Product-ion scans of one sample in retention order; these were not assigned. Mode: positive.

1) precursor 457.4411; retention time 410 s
# MZ  relative abundance
89.935  542
121.102  500
135.005  560
240.103  430
253.161  542
255.211  422
258.252  456
331.061  508
373.664  491
373.764  448
377.325  999
411.288  577
440.167  508
441.274  422

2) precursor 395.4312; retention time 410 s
# MZ  relative abundance
124.034  941
133.085  941
177.130  979
235.892  807
307.185  807
331.144  941
346.186  999
347.172  826
361.192  845
361.422  941
377.319  787
378.329  941
393.212  807
393.305  787

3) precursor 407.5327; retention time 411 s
# MZ  relative abundance
113.139  306
133.087  282
135.107  349
177.113  441
221.138  325
239.146  999
240.153  441
285.183  282
301.267  325
353.283  300
363.309  466
369.238  331
374.279  325
405.734  282

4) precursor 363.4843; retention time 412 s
# MZ  relative abundance
89.058  300
133.084  405
169.189  328
177.107  845
187.149  300
195.121  999
196.132  342
243.094  321
257.243  370
279.163  335
282.243  321
354.701  363
361.236  531
361.362  328

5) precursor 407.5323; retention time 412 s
# MZ  relative abundance
133.083  647
149.930  602
177.109  999
239.147  613
307.670  613
308.228  624
334.247  568
338.191  602
348.003  636
351.247  681
363.760  590
387.279  613
391.291  557
405.270  954

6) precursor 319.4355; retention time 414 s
# MZ  relative abundance
116.056  224
138.997  140
145.015  187
151.097  198
173.112  234
185.140  208
188.130  317
273.175  177
292.001  120
293.147  177
311.279  125
317.085  193
317.141  187
317.207  999

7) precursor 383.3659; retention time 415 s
# MZ  relative abundance
139.138  328
151.036  335
160.129  370
212.976  349
299.103  294
324.319  301
325.200  541
326.213  383
341.213  322
351.729  370
367.402  370
380.737  404
381.321  315
381.380  999

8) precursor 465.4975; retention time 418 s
# MZ  relative abundance
112.076  543
148.055  510
256.237  532
277.212  673
281.259  608
283.176  999
342.848  565
348.234  565
406.200  532
423.251  565
446.275  587
454.291  576
455.292  543
463.294  858

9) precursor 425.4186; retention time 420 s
# MZ  relative abundance
95.085  581
142.938  546
215.866  639
235.049  558
255.221  604
256.245  662
257.153  813
281.241  662
372.246  627
373.225  592
382.719  558
385.183  627
410.356  592
423.266  999

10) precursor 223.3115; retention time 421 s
# MZ  relative abundance
95.977  464
96.086  381
109.096  412
109.112  505
123.115  505
136.117  494
149.068  453
149.127  433
151.143  412
163.151  412
190.109  545
205.200  999
206.189  433
218.070  412

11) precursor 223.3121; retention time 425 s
# MZ  relative abundance
93.070  245
97.062  174
105.036  210
113.099  227
119.017  178
125.135  254
126.139  268
131.952  223
133.093  250
149.130  178
198.042  254
205.164  210
205.195  999
206.199  343

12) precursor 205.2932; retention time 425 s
# MZ  relative abundance
107.068  999
135.112  545
149.124  636

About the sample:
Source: Homo sapiens
Instrument: maXis
Clinical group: healthy
Extract: ethanol-water (1:1)
Material: skin swab
Method: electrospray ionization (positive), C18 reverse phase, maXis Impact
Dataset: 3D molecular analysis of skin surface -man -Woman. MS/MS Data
